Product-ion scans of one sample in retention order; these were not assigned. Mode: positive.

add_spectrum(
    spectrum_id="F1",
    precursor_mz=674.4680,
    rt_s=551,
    peaks=[
    (163.1110,471),
    (244.1644,243),
    (267.1257,1000),
    (268.1270,255),
    (288.1582,286),
    (306.1726,286),
    (323.1847,718),
    (324.1877,702),
    (337.1009,408),
    (339.1023,369),
    (379.2427,357),
    (387.2740,235),
    (391.2235,255),
    (415.1726,345),
    (421.2576,647),
    (422.2455,286),
    (441.2550,239),
    (489.2545,294),
    (527.3020,294),
    (530.9169,259),
    (545.3136,631),
    (546.3133,322),
    (547.3176,431),
    (575.4893,251),
    (601.3656,294),
    (602.3848,255),
    (657.4387,302),
    (674.4611,286)
]
)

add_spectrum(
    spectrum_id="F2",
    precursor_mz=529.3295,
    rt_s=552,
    peaks=[
    (95.0836,29),
    (111.0798,31),
    (121.0994,27),
    (125.0961,28),
    (193.1946,27),
    (213.0801,28),
    (222.1154,27),
    (247.1972,28),
    (249.2216,112),
    (250.2251,27),
    (251.2374,1000),
    (252.2404,184),
    (271.2053,28),
    (273.2165,40),
    (274.2216,28),
    (277.2139,23),
    (278.2513,27),
    (279.2300,33),
    (282.2793,60),
    (283.2088,26),
    (287.1911,23),
    (290.2164,27),
    (291.2257,33),
    (297.2339,27),
    (333.1548,35),
    (386.2295,33),
    (526.3143,26),
    (529.3245,211)
]
)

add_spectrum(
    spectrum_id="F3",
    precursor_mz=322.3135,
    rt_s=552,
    peaks=[
    (128.1163,66),
    (136.1095,95),
    (145.0983,47),
    (154.1232,55),
    (219.1407,73),
    (235.0999,56),
    (263.2322,75),
    (266.2511,61),
    (281.1872,45),
    (282.1646,69),
    (283.1974,46),
    (290.2841,53),
    (304.2606,60),
    (304.2999,74),
    (305.2752,48),
    (306.2740,47),
    (307.2704,99),
    (318.8043,66),
    (320.2602,72),
    (320.2973,134),
    (322.3103,1000)
]
)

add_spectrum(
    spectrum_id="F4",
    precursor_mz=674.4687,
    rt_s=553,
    peaks=[
    (149.0608,176),
    (205.1213,182),
    (219.1745,446),
    (267.1230,880),
    (268.1295,302),
    (323.1858,606),
    (324.1813,215),
    (336.2373,124),
    (365.1470,176),
    (395.2480,134),
    (415.1784,368),
    (416.1752,141),
    (421.2549,616),
    (422.2643,153),
    (427.2479,128),
    (431.2257,126),
    (433.1853,172),
    (436.3163,176),
    (472.2475,200),
    (489.2454,246),
    (490.2379,213),
    (528.3017,126),
    (545.3110,1000),
    (546.3133,450),
    (575.5007,151),
    (601.3716,318),
    (602.3777,126),
    (657.4405,163)
]
)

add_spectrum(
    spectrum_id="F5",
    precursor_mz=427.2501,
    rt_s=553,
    peaks=[
    (127.1101,22),
    (127.1442,28),
    (141.1648,35),
    (149.8602,26),
    (150.0638,24),
    (155.1780,36),
    (179.1447,34),
    (189.0166,23),
    (195.2139,18),
    (197.0834,46),
    (197.2244,222),
    (198.2291,51),
    (213.2307,38),
    (228.0527,29),
    (265.2543,24),
    (301.1367,32),
    (302.1564,37),
    (315.1515,19),
    (424.2672,19),
    (425.2870,1000),
    (427.2439,355)
]
)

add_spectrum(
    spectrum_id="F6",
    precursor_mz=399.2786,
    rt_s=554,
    peaks=[
    (55.9052,22),
    (100.0373,22),
    (107.0529,21),
    (123.0803,15),
    (125.0595,53),
    (153.0548,1000),
    (154.0579,92),
    (154.0877,18),
    (155.0688,20),
    (171.0656,499),
    (171.1400,62),
    (172.0723,15),
    (172.9596,23),
    (173.0752,22),
    (184.2083,22),
    (210.1204,28),
    (227.1281,526),
    (228.1370,28),
    (283.1896,91),
    (284.2004,16),
    (321.3271,17),
    (339.2522,58),
    (396.3048,23),
    (396.4524,15),
    (397.1910,23),
    (397.2851,27)
]
)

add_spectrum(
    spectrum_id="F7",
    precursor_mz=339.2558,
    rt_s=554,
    peaks=[
    (135.1148,122),
    (149.1331,86),
    (153.0560,205),
    (163.1456,95),
    (171.0661,107),
    (172.0678,116),
    (175.1294,105),
    (181.1239,65),
    (195.0902,66),
    (227.1272,119),
    (265.2462,81),
    (281.2414,65),
    (282.2800,400),
    (282.3280,83),
    (283.2842,53),
    (287.7236,90),
    (293.1717,133),
    (301.2134,100),
    (336.3172,102),
    (337.0546,69),
    (337.1032,1000),
    (337.1887,140),
    (337.2331,154),
    (337.2718,198),
    (337.3123,102)
]
)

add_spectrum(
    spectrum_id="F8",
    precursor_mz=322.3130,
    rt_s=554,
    peaks=[
    (109.0855,53),
    (112.0796,64),
    (126.0902,53),
    (151.1213,42),
    (181.1226,62),
    (181.1655,64),
    (197.1272,65),
    (203.1876,68),
    (264.2320,45),
    (277.0960,63),
    (278.2559,63),
    (282.2816,104),
    (283.2075,75),
    (303.2689,49),
    (305.2878,144),
    (306.2007,62),
    (320.2050,44),
    (320.2948,53),
    (322.3105,1000)
]
)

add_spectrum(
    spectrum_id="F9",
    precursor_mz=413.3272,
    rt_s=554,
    peaks=[
    (85.8902,47),
    (100.0389,38),
    (125.0637,101),
    (135.0434,78),
    (139.0413,51),
    (153.0546,491),
    (171.0637,217),
    (172.0581,136),
    (184.0776,67),
    (190.0767,56),
    (209.1184,91),
    (210.1118,64),
    (227.1263,263),
    (236.2002,49),
    (249.0864,51),
    (251.2392,39),
    (273.0323,40),
    (283.1868,84),
    (285.1924,44),
    (293.1873,53),
    (319.2886,43),
    (339.2475,52),
    (386.3346,65),
    (393.1759,39),
    (393.3505,43),
    (399.2631,35),
    (411.2841,51),
    (413.3237,1000)
]
)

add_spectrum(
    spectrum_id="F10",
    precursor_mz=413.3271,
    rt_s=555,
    peaks=[
    (107.0496,46),
    (125.0584,61),
    (133.0866,36),
    (135.0443,78),
    (153.0550,240),
    (154.0608,27),
    (171.0641,56),
    (172.0545,43),
    (183.0698,24),
    (184.0735,59),
    (217.1519,36),
    (227.1272,344),
    (228.1309,26),
    (271.1322,30),
    (284.1835,61),
    (287.1556,27),
    (304.2689,44),
    (339.2495,45),
    (402.8444,25),
    (413.3250,1000)
]
)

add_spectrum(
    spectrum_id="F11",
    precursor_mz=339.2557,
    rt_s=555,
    peaks=[
    (125.0597,106),
    (133.0774,78),
    (145.9348,95),
    (153.0551,329),
    (154.0573,88),
    (155.1373,84),
    (171.0675,172),
    (196.0972,81),
    (209.1186,52),
    (227.1212,80),
    (228.1293,59),
    (265.2521,143),
    (282.2804,172),
    (283.2856,59),
    (293.1708,71),
    (297.2153,60),
    (319.2884,97),
    (320.2359,64),
    (320.2971,128),
    (322.2970,100),
    (337.1046,1000),
    (337.1991,93),
    (337.2641,198),
    (337.3125,151),
    (339.2520,103)
]
)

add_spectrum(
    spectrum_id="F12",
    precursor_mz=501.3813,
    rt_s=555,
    peaks=[
    (121.1022,58),
    (139.1163,58),
    (149.0576,56),
    (151.0737,51),
    (155.1135,59),
    (179.0716,72),
    (181.1208,59),
    (197.0791,158),
    (208.1317,50),
    (218.1138,89),
    (223.0884,51),
    (224.2138,66),
    (233.1857,53),
    (236.1252,62),
    (237.2198,63),
    (239.0578,78),
    (250.7420,51),
    (251.2376,1000),
    (252.1973,71),
    (252.2387,255),
    (253.1326,62),
    (254.1367,146),
    (263.2370,57),
    (273.2165,85),
    (313.1619,56),
    (364.2466,56),
    (369.2227,80),
    (392.2071,110)
]
)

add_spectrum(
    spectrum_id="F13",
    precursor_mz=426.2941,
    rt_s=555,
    peaks=[
    (127.1132,181),
    (133.0659,214),
    (151.0775,301),
    (154.0692,268),
    (197.0783,145),
    (197.2236,322),
    (213.1678,199),
    (213.2130,174),
    (214.2166,217),
    (301.1448,297),
    (306.1904,214),
    (353.1953,236),
    (385.1836,217),
    (413.3341,250),
    (423.2693,609),
    (424.2827,228),
    (426.2904,1000)
]
)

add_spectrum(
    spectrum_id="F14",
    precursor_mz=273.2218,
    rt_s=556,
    peaks=[
    (97.0650,25),
    (131.0846,24),
    (156.0930,52),
    (162.1171,30),
    (163.1141,79),
    (171.1205,24),
    (175.1189,33),
    (200.1235,49),
    (202.0949,41),
    (204.0930,32),
    (205.1530,29),
    (205.9953,31),
    (258.1987,28),
    (271.1898,137),
    (273.2201,1000)
]
)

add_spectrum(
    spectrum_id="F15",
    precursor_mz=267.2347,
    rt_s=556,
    peaks=[
    (56.9675,54),
    (95.0844,110),
    (97.0640,76),
    (109.0629,48),
    (122.0989,71),
    (123.1157,71),
    (126.0867,81),
    (127.0764,318),
    (128.0756,70),
    (133.1025,41),
    (140.1151,57),
    (149.1327,47),
    (151.1471,48),
    (153.1280,81),
    (155.1069,515),
    (156.1098,121),
    (167.0818,45),
    (183.1351,125),
    (195.1747,62),
    (229.2214,52),
    (232.1101,55),
    (234.2220,79),
    (238.2141,49),
    (249.2221,44),
    (249.2546,43),
    (265.2189,150),
    (265.2550,234),
    (267.2328,1000)
]
)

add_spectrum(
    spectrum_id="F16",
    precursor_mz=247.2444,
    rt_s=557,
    peaks=[
    (62.9422,621),
    (107.0783,379),
    (109.0631,787),
    (111.0821,388),
    (123.0779,1000),
    (125.0962,738),
    (132.8641,583),
    (135.0848,427),
    (135.1182,476),
    (147.1167,427),
    (165.1319,427),
    (194.1335,447),
    (231.2055,369),
    (245.1501,388),
    (245.1895,563)
]
)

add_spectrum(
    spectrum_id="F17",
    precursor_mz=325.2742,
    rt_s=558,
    peaks=[
    (109.0993,112),
    (191.1796,69),
    (219.2123,67),
    (265.2581,64),
    (285.2074,61),
    (285.2770,101),
    (286.2846,92),
    (287.2789,58),
    (293.1805,72),
    (294.1071,79),
    (299.2007,89),
    (305.2816,53),
    (307.3290,88),
    (322.3017,54),
    (323.2050,67),
    (323.2575,114),
    (323.3179,157),
    (325.2696,1000)
]
)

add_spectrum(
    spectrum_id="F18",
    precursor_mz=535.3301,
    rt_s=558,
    peaks=[
    (215.0321,68),
    (236.0929,74),
    (251.2371,795),
    (252.2399,218),
    (252.2917,70),
    (253.2482,46),
    (273.2184,229),
    (274.2343,62),
    (282.2721,157),
    (283.2039,85),
    (285.2209,116),
    (286.2218,50),
    (287.2294,72),
    (289.2234,45),
    (299.1903,68),
    (301.1716,70),
    (311.2309,70),
    (335.2166,52),
    (365.1997,45),
    (407.2113,48),
    (423.1975,68),
    (535.3264,1000)
]
)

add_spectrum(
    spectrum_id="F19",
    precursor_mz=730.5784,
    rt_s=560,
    peaks=[
    (153.0564,160),
    (164.0739,42),
    (171.0677,148),
    (184.0721,157),
    (185.0741,35),
    (227.1259,77),
    (265.1069,35),
    (275.7301,38),
    (287.0962,38),
    (306.1693,52),
    (327.0519,37),
    (335.2216,77),
    (336.2155,77),
    (337.1013,39),
    (362.2378,48),
    (416.2735,63),
    (418.2896,251),
    (419.1468,38),
    (419.2904,133),
    (421.2551,1000),
    (422.2604,238),
    (423.2690,57),
    (427.2406,42),
    (429.2584,46),
    (589.5560,183),
    (590.5555,59),
    (591.5508,86),
    (730.5728,100)
]
)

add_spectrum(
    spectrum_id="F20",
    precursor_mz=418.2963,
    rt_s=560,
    peaks=[
    (97.0307,42),
    (125.0598,227),
    (135.0413,161),
    (143.0863,40),
    (153.0537,307),
    (155.0698,31),
    (171.0633,90),
    (191.0979,49),
    (203.1071,33),
    (227.1273,168),
    (236.1328,35),
    (252.1202,56),
    (283.1887,33),
    (358.2213,44),
    (361.2287,48),
    (416.2816,103),
    (416.3461,35),
    (418.2919,1000)
]
)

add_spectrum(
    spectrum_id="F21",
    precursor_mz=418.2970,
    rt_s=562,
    peaks=[
    (127.0772,26),
    (135.0425,42),
    (149.0216,48),
    (153.0580,45),
    (171.0638,41),
    (209.1883,24),
    (227.1287,36),
    (229.1483,25),
    (251.2360,32),
    (257.0645,27),
    (306.1658,25),
    (310.2007,22),
    (335.2131,38),
    (339.2484,23),
    (361.2302,27),
    (379.3162,33),
    (416.2782,140),
    (418.2923,1000)
]
)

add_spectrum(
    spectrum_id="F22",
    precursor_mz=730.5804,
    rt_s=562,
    peaks=[
    (111.1132,77),
    (136.9131,66),
    (154.0523,51),
    (166.9782,49),
    (184.0724,182),
    (186.0768,43),
    (309.1296,74),
    (335.1803,79),
    (335.2172,84),
    (337.1056,75),
    (415.2831,54),
    (416.2783,160),
    (417.2758,97),
    (418.2915,1000),
    (419.2959,297),
    (420.1989,64),
    (421.2556,339),
    (422.2589,93),
    (423.2706,66),
    (427.2442,46),
    (491.4449,54),
    (563.4890,77),
    (589.5561,173),
    (590.5563,65),
    (590.6367,64),
    (591.5453,59),
    (592.5548,51),
    (730.5711,253)
]
)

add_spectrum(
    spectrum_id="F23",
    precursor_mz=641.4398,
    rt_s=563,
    peaks=[
    (117.0880,80),
    (184.0746,73),
    (186.1179,59),
    (204.0334,52),
    (219.1877,53),
    (244.1613,51),
    (251.2361,83),
    (253.1489,53),
    (273.1804,82),
    (325.2693,268),
    (325.3151,52),
    (326.1001,51),
    (326.2752,188),
    (327.2764,67),
    (331.2648,129),
    (332.2647,75),
    (333.1677,253),
    (333.2749,49),
    (335.2183,532),
    (336.2245,199),
    (418.2959,69),
    (504.3190,48),
    (505.3399,68),
    (513.1866,64),
    (537.3149,57),
    (630.9363,44),
    (639.4617,77),
    (641.4361,1000)
]
)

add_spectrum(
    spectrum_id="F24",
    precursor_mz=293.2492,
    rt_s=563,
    peaks=[
    (105.0703,43),
    (123.1116,39),
    (124.0764,76),
    (133.0958,64),
    (137.0587,94),
    (140.1034,59),
    (163.1509,48),
    (175.1146,50),
    (187.1515,64),
    (209.1524,42),
    (211.1400,44),
    (221.1153,71),
    (221.1504,49),
    (223.1123,65),
    (235.1335,52),
    (235.1666,47),
    (237.2168,47),
    (247.1697,47),
    (249.1085,73),
    (251.1943,39),
    (262.2707,38),
    (291.1871,57),
    (291.2303,94),
    (291.2664,38),
    (293.2483,1000)
]
)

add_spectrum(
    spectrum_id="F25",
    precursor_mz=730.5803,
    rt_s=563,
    peaks=[
    (98.9868,42),
    (184.0743,228),
    (226.1287,47),
    (237.2315,49),
    (251.2336,36),
    (306.1694,60),
    (307.1835,35),
    (309.1355,40),
    (335.2228,89),
    (337.1062,113),
    (414.2607,55),
    (416.2810,100),
    (417.2819,59),
    (418.2935,1000),
    (419.2956,313),
    (420.2585,41),
    (420.2982,95),
    (421.2549,266),
    (422.2604,58),
    (423.2741,145),
    (424.3398,48),
    (433.7567,48),
    (563.4948,82),
    (589.5527,371),
    (590.5669,161),
    (591.5601,42),
    (728.5493,72),
    (730.5717,143)
]
)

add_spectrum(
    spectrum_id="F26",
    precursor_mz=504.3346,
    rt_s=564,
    peaks=[
    (145.1000,31),
    (147.1105,23),
    (162.1263,62),
    (163.1133,41),
    (179.0705,19),
    (180.1394,28),
    (181.1166,18),
    (190.1223,99),
    (197.0808,19),
    (208.1329,65),
    (209.1345,17),
    (216.1003,46),
    (218.1214,27),
    (236.1283,74),
    (249.1083,18),
    (251.2354,50),
    (252.2433,18),
    (254.1383,57),
    (305.1693,23),
    (332.1852,36),
    (333.1896,16),
    (335.2118,21),
    (392.2015,62),
    (442.2867,21),
    (444.3104,106),
    (445.3048,34),
    (502.3116,103),
    (504.3301,1000)
]
)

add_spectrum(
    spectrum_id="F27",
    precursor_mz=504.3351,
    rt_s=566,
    peaks=[
    (107.0518,21),
    (162.1264,17),
    (163.1126,70),
    (190.1236,67),
    (191.1212,20),
    (208.1336,26),
    (209.1120,20),
    (216.0941,25),
    (216.1343,19),
    (218.1187,36),
    (236.1287,131),
    (237.1323,24),
    (251.2401,17),
    (252.1277,31),
    (254.1371,18),
    (280.1572,19),
    (303.1617,16),
    (305.1722,28),
    (332.1839,58),
    (333.1833,37),
    (388.2478,19),
    (392.2043,27),
    (442.2923,29),
    (444.3074,46),
    (445.3138,21),
    (502.3127,129),
    (502.4011,16),
    (504.3299,1000)
]
)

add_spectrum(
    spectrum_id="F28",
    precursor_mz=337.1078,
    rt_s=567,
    peaks=[
    (105.0709,65),
    (124.0704,61),
    (134.0951,51),
    (149.0261,121),
    (178.1532,75),
    (225.1345,49),
    (227.1226,77),
    (237.8259,77),
    (253.0032,77),
    (277.2542,56),
    (293.1867,49),
    (305.7310,84),
    (305.7554,82),
    (317.2870,58),
    (335.1312,49),
    (335.2186,318),
    (335.2540,262),
    (335.2880,57),
    (337.1049,1000)
]
)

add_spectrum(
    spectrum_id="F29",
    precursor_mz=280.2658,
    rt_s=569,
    peaks=[
    (107.0875,98),
    (112.0754,88),
    (134.0955,58),
    (137.1367,59),
    (149.0224,473),
    (150.1380,72),
    (155.1045,161),
    (168.1470,101),
    (183.1384,71),
    (220.2090,97),
    (221.2358,85),
    (226.1974,101),
    (228.1548,91),
    (234.2225,123),
    (239.2373,56),
    (245.2236,85),
    (253.2595,88),
    (263.2594,135),
    (278.2504,295),
    (280.2651,1000)
]
)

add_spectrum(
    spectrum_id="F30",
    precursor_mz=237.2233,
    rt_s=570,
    peaks=[
    (95.0851,36),
    (107.0463,55),
    (109.1041,44),
    (122.0946,51),
    (124.0748,41),
    (126.0902,38),
    (137.0959,39),
    (137.1310,62),
    (165.1226,33),
    (173.1008,46),
    (179.1127,57),
    (181.1942,33),
    (183.1377,92),
    (220.1927,47),
    (221.2224,31),
    (235.1720,139),
    (235.2068,88),
    (237.2227,1000)
]
)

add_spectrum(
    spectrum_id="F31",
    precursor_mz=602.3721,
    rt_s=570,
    peaks=[
    (125.1041,36),
    (209.0780,41),
    (218.9255,32),
    (219.1394,48),
    (221.0750,29),
    (228.1383,52),
    (239.0897,31),
    (246.1489,120),
    (247.1513,37),
    (249.2370,31),
    (250.1407,31),
    (256.1317,31),
    (274.1411,66),
    (292.1545,52),
    (293.1602,57),
    (310.1704,54),
    (336.2624,33),
    (370.2490,36),
    (371.2140,37),
    (430.2170,81),
    (431.2216,36),
    (482.3216,38),
    (486.2838,33),
    (490.2321,57),
    (542.3421,101),
    (543.3749,57),
    (544.3770,31),
    (602.3652,1000)
]
)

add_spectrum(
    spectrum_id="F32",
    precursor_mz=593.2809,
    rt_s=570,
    peaks=[
    (175.1504,43),
    (177.0585,45),
    (188.1419,49),
    (189.1278,69),
    (210.1117,43),
    (217.1266,58),
    (246.1466,55),
    (250.8062,43),
    (264.1338,46),
    (294.1356,34),
    (306.1728,67),
    (312.2473,45),
    (348.2152,51),
    (365.1959,58),
    (408.1988,45),
    (439.2534,43),
    (446.2113,70),
    (460.2241,90),
    (461.2313,116),
    (533.2531,386),
    (534.2526,116),
    (564.2302,34),
    (565.2787,44),
    (590.3590,135),
    (590.4510,57),
    (591.3499,268),
    (591.4442,39),
    (593.2745,1000)
]
)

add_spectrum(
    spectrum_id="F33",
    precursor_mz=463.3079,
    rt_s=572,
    peaks=[
    (123.0835,56),
    (171.1007,42),
    (183.0815,49),
    (184.0745,71),
    (207.0685,49),
    (211.2084,49),
    (215.2333,49),
    (225.0780,43),
    (237.2219,69),
    (239.0506,45),
    (239.1475,37),
    (320.0974,53),
    (419.2671,44),
    (461.3303,89),
    (463.3019,1000)
]
)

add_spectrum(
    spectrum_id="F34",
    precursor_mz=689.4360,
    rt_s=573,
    peaks=[
    (95.0825,156),
    (131.0482,164),
    (211.1275,156),
    (249.1529,167),
    (254.1524,240),
    (260.1268,205),
    (272.1650,183),
    (278.1819,145),
    (282.1527,210),
    (295.1577,139),
    (300.1577,374),
    (305.2208,134),
    (318.1708,442),
    (333.2094,210),
    (430.2891,265),
    (435.2851,167),
    (440.3460,164),
    (508.3120,137),
    (549.5019,227),
    (568.3674,175),
    (569.3860,197),
    (607.4373,139),
    (608.4311,186),
    (628.3823,426),
    (629.4106,216),
    (685.4236,172),
    (687.4010,158),
    (689.4278,1000)
]
)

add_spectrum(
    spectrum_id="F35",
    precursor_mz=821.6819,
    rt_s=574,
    peaks=[
    (104.1061,21),
    (124.9982,32),
    (127.0020,14),
    (184.0741,1000),
    (185.0779,106),
    (186.0755,31),
    (196.0730,15),
    (311.2905,18),
    (415.3095,17),
    (418.2999,11),
    (430.2947,22),
    (451.3314,14),
    (463.3062,21),
    (487.9239,14),
    (516.3320,103),
    (517.3447,29),
    (539.2922,31),
    (540.2842,23),
    (549.3690,24),
    (576.5143,14),
    (658.3264,15),
    (708.3675,15),
    (757.4990,11),
    (818.5084,20),
    (818.6726,16),
    (819.4352,12),
    (819.6879,18),
    (821.6732,316)
]
)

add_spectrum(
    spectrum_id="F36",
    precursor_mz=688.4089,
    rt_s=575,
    peaks=[
    (254.1493,197),
    (272.1698,78),
    (277.1467,135),
    (279.1275,79),
    (282.1531,232),
    (291.1589,154),
    (296.1471,108),
    (300.1579,212),
    (318.1703,137),
    (319.1652,102),
    (333.1007,78),
    (336.1885,112),
    (396.2129,85),
    (401.2691,92),
    (430.2927,158),
    (435.2902,245),
    (436.2871,105),
    (495.3041,83),
    (547.4771,92),
    (551.3783,78),
    (568.3688,79),
    (607.4423,102),
    (628.3815,290),
    (629.3911,102),
    (629.4269,107),
    (685.4460,133),
    (686.4240,116),
    (688.4006,1000)
]
)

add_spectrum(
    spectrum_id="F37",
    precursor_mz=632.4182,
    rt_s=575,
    peaks=[
    (101.0803,122),
    (187.0767,185),
    (205.0896,209),
    (251.0917,232),
    (269.1026,144),
    (291.0899,128),
    (308.1546,181),
    (326.2399,130),
    (330.1707,124),
    (335.1765,140),
    (348.1404,226),
    (381.2258,165),
    (390.1550,132),
    (403.2047,547),
    (430.3006,250),
    (432.2872,142),
    (460.2719,189),
    (463.2288,262),
    (464.2409,179),
    (520.2858,181),
    (523.2504,136),
    (572.3914,244),
    (573.3991,177),
    (575.3550,213),
    (576.3412,130),
    (629.4093,167),
    (630.3993,323),
    (632.4116,1000)
]
)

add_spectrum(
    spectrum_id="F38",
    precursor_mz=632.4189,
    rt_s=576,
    peaks=[
    (96.9210,65),
    (106.0282,73),
    (205.0890,136),
    (223.0924,74),
    (233.0800,121),
    (234.0880,67),
    (234.9944,70),
    (251.0900,104),
    (269.1006,193),
    (291.0777,78),
    (313.0827,86),
    (348.1387,68),
    (351.1132,95),
    (381.2297,63),
    (403.2093,105),
    (430.2951,199),
    (444.8274,63),
    (460.2676,163),
    (461.2653,83),
    (463.2322,234),
    (516.3422,106),
    (520.2828,139),
    (572.3909,217),
    (573.3967,97),
    (575.3596,120),
    (629.4135,107),
    (630.4056,128),
    (632.4106,1000)
]
)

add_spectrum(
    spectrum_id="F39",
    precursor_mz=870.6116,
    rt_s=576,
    peaks=[
    (184.0759,55),
    (216.1390,49),
    (249.2277,47),
    (318.1702,59),
    (348.0413,49),
    (351.1781,59),
    (351.2320,45),
    (421.2452,52),
    (430.2923,1000),
    (431.2960,284),
    (431.3602,40),
    (435.2745,91),
    (445.3016,56),
    (457.3062,42),
    (463.2307,62),
    (463.3048,885),
    (464.3043,278),
    (465.2428,41),
    (465.3062,62),
    (485.2786,45),
    (487.2831,47),
    (516.3276,130),
    (546.3800,57),
    (549.3383,84),
    (567.2900,51),
    (577.4244,45),
    (582.4340,48),
    (867.4543,46)
]
)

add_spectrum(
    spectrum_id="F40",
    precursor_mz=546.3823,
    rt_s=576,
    peaks=[
    (133.0631,301),
    (134.0151,100),
    (135.0448,116),
    (151.0743,135),
    (161.0622,241),
    (179.0669,371),
    (179.1075,121),
    (189.0541,167),
    (197.0781,146),
    (207.0673,313),
    (225.0746,959),
    (243.0844,262),
    (258.1475,107),
    (265.0655,315),
    (325.0896,98),
    (355.2105,250),
    (377.1982,545),
    (378.2189,148),
    (418.2881,98),
    (430.2868,148),
    (434.2492,123),
    (437.2148,325),
    (467.3410,169),
    (485.2892,102),
    (489.3184,269),
    (543.3890,239),
    (544.3781,102),
    (546.3758,1000)
]
)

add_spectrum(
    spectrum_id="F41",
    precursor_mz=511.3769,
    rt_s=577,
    peaks=[
    (110.9979,150),
    (157.1034,150),
    (174.1276,328),
    (175.1102,228),
    (202.1225,601),
    (203.1039,180),
    (205.1257,144),
    (219.1764,134),
    (220.1323,209),
    (221.1175,175),
    (230.1190,198),
    (239.2377,309),
    (248.1275,1000),
    (249.1286,202),
    (257.2470,261),
    (259.2070,130),
    (263.1264,130),
    (266.1371,493),
    (267.1396,228),
    (281.1386,119),
    (304.1874,156),
    (322.2003,994),
    (378.2630,230),
    (382.2124,125),
    (434.3275,209),
    (435.3316,215),
    (508.9467,123),
    (509.3505,157)
]
)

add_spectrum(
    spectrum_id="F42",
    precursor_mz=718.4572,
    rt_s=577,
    peaks=[
    (184.0725,271),
    (270.1513,74),
    (277.1049,76),
    (288.1604,86),
    (311.2573,96),
    (334.1672,121),
    (339.2906,82),
    (430.2977,99),
    (434.1733,88),
    (461.2037,77),
    (464.3141,84),
    (476.1966,69),
    (482.3125,65),
    (486.2759,77),
    (487.2924,67),
    (546.3006,183),
    (547.2987,73),
    (549.4913,335),
    (550.4862,179),
    (551.5005,66),
    (575.5372,98),
    (577.5072,86),
    (598.4105,149),
    (658.4240,183),
    (715.4501,100),
    (716.4445,188),
    (716.5612,89),
    (718.4483,1000)
]
)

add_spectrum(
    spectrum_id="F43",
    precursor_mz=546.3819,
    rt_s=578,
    peaks=[
    (133.0613,149),
    (135.0792,125),
    (151.0761,168),
    (161.0601,184),
    (179.0700,370),
    (189.0557,142),
    (189.1280,156),
    (190.0518,160),
    (197.0817,156),
    (207.0648,319),
    (208.0641,120),
    (225.0755,857),
    (226.0806,200),
    (243.0883,253),
    (265.0657,200),
    (355.2137,240),
    (356.2101,153),
    (377.1925,472),
    (434.2463,203),
    (437.2134,370),
    (467.3355,153),
    (489.3168,160),
    (490.3149,134),
    (490.3536,170),
    (543.3812,146),
    (544.2386,148),
    (544.3625,248),
    (546.3753,1000)
]
)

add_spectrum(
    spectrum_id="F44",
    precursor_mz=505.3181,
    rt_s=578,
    peaks=[
    (93.0677,73),
    (104.8906,76),
    (166.0747,75),
    (181.1239,65),
    (237.1087,60),
    (242.0710,110),
    (265.2523,66),
    (271.2049,74),
    (273.2136,52),
    (300.1648,71),
    (302.1908,74),
    (317.1848,50),
    (445.2869,55),
    (502.3132,144),
    (503.2652,83),
    (503.3044,122),
    (503.3941,55),
    (505.3141,1000)
]
)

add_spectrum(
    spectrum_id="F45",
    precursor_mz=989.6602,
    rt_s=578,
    peaks=[
    (329.1703,34),
    (377.1867,21),
    (403.1516,35),
    (437.2119,39),
    (451.2425,34),
    (463.3098,84),
    (464.3088,24),
    (465.3430,26),
    (489.3236,54),
    (490.3206,35),
    (505.3329,22),
    (515.3346,22),
    (544.3638,41),
    (546.3736,127),
    (548.3917,27),
    (549.0063,25),
    (549.3383,1000),
    (549.4861,29),
    (550.3426,304),
    (550.4091,36),
    (551.3534,81),
    (553.2583,23),
    (553.3459,32),
    (577.5217,25),
    (583.2883,31),
    (603.3900,73),
    (635.3713,21)
]
)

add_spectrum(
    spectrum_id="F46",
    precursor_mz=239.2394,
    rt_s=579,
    peaks=[
    (91.0602,72),
    (95.0818,69),
    (97.0984,71),
    (108.0808,75),
    (109.1019,88),
    (111.0769,127),
    (111.1164,67),
    (123.1206,63),
    (135.1141,94),
    (150.1402,72),
    (165.1638,52),
    (169.1537,56),
    (169.8532,80),
    (183.1353,48),
    (195.7862,72),
    (204.1610,72),
    (219.2110,75),
    (221.2281,140),
    (237.1774,48),
    (237.2211,1000)
]
)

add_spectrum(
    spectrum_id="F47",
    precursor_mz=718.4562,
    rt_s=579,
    peaks=[
    (95.0873,63),
    (184.0748,192),
    (244.1723,70),
    (260.1629,58),
    (288.1590,61),
    (334.1672,62),
    (339.2848,68),
    (374.1530,59),
    (434.1766,86),
    (486.2821,112),
    (489.2503,104),
    (490.2478,59),
    (544.2863,75),
    (546.3007,312),
    (549.4845,172),
    (550.4763,99),
    (576.5459,65),
    (578.5414,62),
    (598.4091,81),
    (599.4033,84),
    (655.4196,68),
    (656.4177,107),
    (657.4202,96),
    (658.4263,368),
    (659.4294,180),
    (715.4517,78),
    (716.4363,223),
    (718.4470,1000)
]
)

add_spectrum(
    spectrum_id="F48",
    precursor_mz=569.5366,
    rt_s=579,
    peaks=[
    (97.1003,59),
    (99.0593,65),
    (113.0795,77),
    (115.0509,102),
    (135.0831,70),
    (148.9145,79),
    (149.0240,59),
    (159.0874,52),
    (234.1505,73),
    (263.1273,76),
    (281.1281,94),
    (297.2177,46),
    (313.2880,76),
    (317.2451,128),
    (333.1799,55),
    (333.2458,116),
    (338.1996,53),
    (351.0854,79),
    (377.1885,85),
    (398.3203,47),
    (413.8515,70),
    (419.1848,56),
    (549.4782,59),
    (551.5225,89),
    (552.5078,83),
    (567.2751,53),
    (567.3143,68),
    (569.5336,1000)
]
)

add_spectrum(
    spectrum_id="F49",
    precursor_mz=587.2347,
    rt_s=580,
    peaks=[
    (175.1098,106),
    (199.1090,109),
    (236.1329,110),
    (242.1042,112),
    (263.1259,150),
    (325.2729,91),
    (334.1614,108),
    (337.1078,108),
    (355.2088,83),
    (357.1794,83),
    (397.2224,91),
    (419.1937,102),
    (454.2167,100),
    (456.2858,89),
    (475.2600,84),
    (481.2010,96),
    (483.2140,250),
    (484.2242,162),
    (485.2224,126),
    (500.2235,105),
    (501.2213,120),
    (511.2101,360),
    (527.2078,187),
    (528.2141,109),
    (531.3315,118),
    (543.2343,126),
    (585.3834,306),
    (587.2298,1000)
]
)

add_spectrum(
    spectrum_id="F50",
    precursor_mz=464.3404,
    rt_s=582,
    peaks=[
    (97.1012,85),
    (109.1015,120),
    (111.1156,69),
    (149.0941,304),
    (171.1745,71),
    (174.0928,79),
    (188.1021,96),
    (190.1236,196),
    (191.1056,168),
    (194.0177,83),
    (203.0714,93),
    (204.0986,103),
    (208.1340,75),
    (225.0759,134),
    (227.2367,669),
    (228.2406,229),
    (232.1384,177),
    (237.2243,90),
    (239.2385,446),
    (240.2392,69),
    (250.1469,92),
    (265.1798,116),
    (278.1375,93),
    (306.2020,249),
    (430.3238,69),
    (461.3256,129),
    (462.3236,104),
    (464.3373,1000)
]
)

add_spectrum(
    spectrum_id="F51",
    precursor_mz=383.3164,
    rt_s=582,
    peaks=[
    (125.0285,80),
    (159.1228,74),
    (184.0950,80),
    (251.1182,77),
    (255.1554,52),
    (285.1319,71),
    (325.2056,49),
    (341.2605,84),
    (342.1927,106),
    (347.3174,49),
    (365.1200,80),
    (381.2820,168),
    (381.3290,122),
    (383.3145,1000)
]
)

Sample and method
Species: Cyanobacteria
Mass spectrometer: maXis
Study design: A crude extract library of field-collected marine cyanobacteria from Panama and the Red Sea, profiled by LC-MS/MS for natural product discovery. Each run is a different field collection, with no designed comparison between groups.
Preparation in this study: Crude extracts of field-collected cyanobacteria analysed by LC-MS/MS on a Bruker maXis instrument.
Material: field-collected marine cyanobacteria crude extract
Method: maXis LC-MS/MS
Data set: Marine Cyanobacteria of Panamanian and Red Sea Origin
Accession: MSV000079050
